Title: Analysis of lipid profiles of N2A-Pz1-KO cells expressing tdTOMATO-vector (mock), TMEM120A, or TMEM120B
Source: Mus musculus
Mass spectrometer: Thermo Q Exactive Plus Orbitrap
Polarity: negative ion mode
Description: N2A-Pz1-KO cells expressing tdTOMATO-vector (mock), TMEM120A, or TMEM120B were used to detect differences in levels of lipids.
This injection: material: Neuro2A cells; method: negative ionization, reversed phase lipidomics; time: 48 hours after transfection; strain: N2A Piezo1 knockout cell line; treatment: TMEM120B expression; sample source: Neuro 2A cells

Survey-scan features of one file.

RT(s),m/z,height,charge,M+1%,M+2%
879,657.5030,1.1e5,-,-,-
879,932.7207,1.0e5,1,53,-
879,686.5460,7.5e4,-,-,-
879,312.2908,5.8e4,-,-,-
879,467.3030,4.9e4,-,-,-
880,840.6140,2.3e5,-,-,-
880,680.5134,1.5e5,-,-,-
880,837.6384,1.3e5,-,-,-
880,654.5783,1.2e5,-,-,-
880,836.6355,1.1e5,-,-,-
880,692.5567,1.0e5,-,-,-
880,270.2520,6.5e4,-,-,-
880,639.6045,6.3e4,-,-,-
880,461.0147,6.0e4,-,-,-
880,837.6720,5.9e4,-,-,-
880,822.5801,5.8e4,-,-,-
880,693.6248,3.2e5,1,25,-
880,765.5699,2.2e5,-,-,-
880,849.6653,2.1e5,1,60,-
880,943.6859,1.5e5,-,-,-
880,717.7137,1.1e5,1,50,-
880,581.5624,1.1e5,-,-,-
880,565.5203,9.9e4,-,-,-
880,681.5050,8.2e4,-,-,-
880,309.2799,7.7e4,-,-,-
880,711.5586,6.2e4,-,-,-
880,750.5354,6.2e4,-,-,-
881,877.6751,3.3e5,-,-,-
881,1043.5989,3.1e5,-,-,-
881,567.5555,3.0e5,-,-,-
881,1030.5788,2.8e5,1,59,-
881,935.7244,2.0e5,1,87,45
881,668.5750,9.4e4,-,-,-
881,742.6570,8.4e4,-,-,-
881,641.5366,8.0e4,-,-,-
881,653.6106,7.6e4,-,-,-
881,864.6561,7.0e4,-,-,-
881,768.6748,6.9e4,-,-,-
881,611.5260,1.8e5,-,-,-
881,956.7174,1.7e5,-,-,-
881,508.5178,1.5e5,-,-,-
881,435.4207,1.5e5,-,-,-
881,668.5554,1.2e5,-,-,-
881,1128.6014,8.8e4,-,-,-
881,962.7472,7.5e4,-,-,-
881,1045.6051,7.1e4,-,-,-
881,799.6617,7.1e4,-,-,-
881,1013.7819,6.4e4,-,-,-
881,745.6126,5.3e4,-,-,-
882,1046.5734,1.0e5,-,-,-
882,841.6170,9.7e4,-,-,-
882,910.6928,8.6e4,-,-,-
882,297.2799,5.4e4,-,-,-
882,655.5823,4.9e4,-,-,-
882,969.7569,3.1e5,1,59,-
882,824.6198,1.6e5,-,-,-
882,571.5339,8.8e4,-,-,-
882,239.0957,6.0e4,-,-,-
883,507.5145,3.1e5,-,-,-
883,914.6878,1.2e5,1,59,-
883,985.6961,1.1e5,-,-,-
883,622.5785,1.0e5,-,-,-
883,621.4740,8.7e4,-,-,-
883,568.5588,7.5e4,-,-,-
883,638.6093,5.9e4,-,-,-
883,598.5686,5.7e4,-,-,-
883,997.7792,5.5e4,-,-,-
883,253.1446,4.9e4,-,-,-
883,621.5936,3.0e5,1,35,-
883,995.7722,1.8e5,-,-,-
883,691.5535,1.4e5,-,-,-
883,657.5938,1.3e5,-,-,-
883,878.6783,1.2e5,-,-,-
883,620.5892,6.6e4,-,-,-
884,667.5518,3.0e5,-,-,-
884,698.4726,1.5e5,-,-,-
884,825.6228,9.5e4,-,-,-
884,718.5853,9.5e4,-,-,-
884,687.5582,8.6e4,-,-,-
884,851.6626,7.3e4,-,-,-
884,1039.7971,7.2e4,1,82,-
884,565.4394,6.3e4,-,-,-
884,499.4519,6.0e4,-,-,-
884,905.6634,1.5e5,-,-,-
884,685.4649,1.4e5,-,-,-
884,659.5757,1.0e5,-,-,-
884,1003.5608,6.6e4,-,-,-
884,479.0246,5.0e4,-,-,-
885,742.6353,3.0e5,-,-,-
885,880.6842,1.5e5,1,46,-
885,996.7753,1.1e5,-,-,-
885,620.5996,1.1e5,-,-,-
885,888.0979,9.9e4,-,-,-
885,874.6941,8.2e4,-,-,-
885,685.5639,2.5e5,1,48,-
885,984.6924,1.9e5,-,-,-
885,772.6250,1.0e5,-,-,-
885,612.5296,8.4e4,-,-,-
885,691.5667,7.8e4,-,-,-
885,789.7726,7.6e4,-,-,-
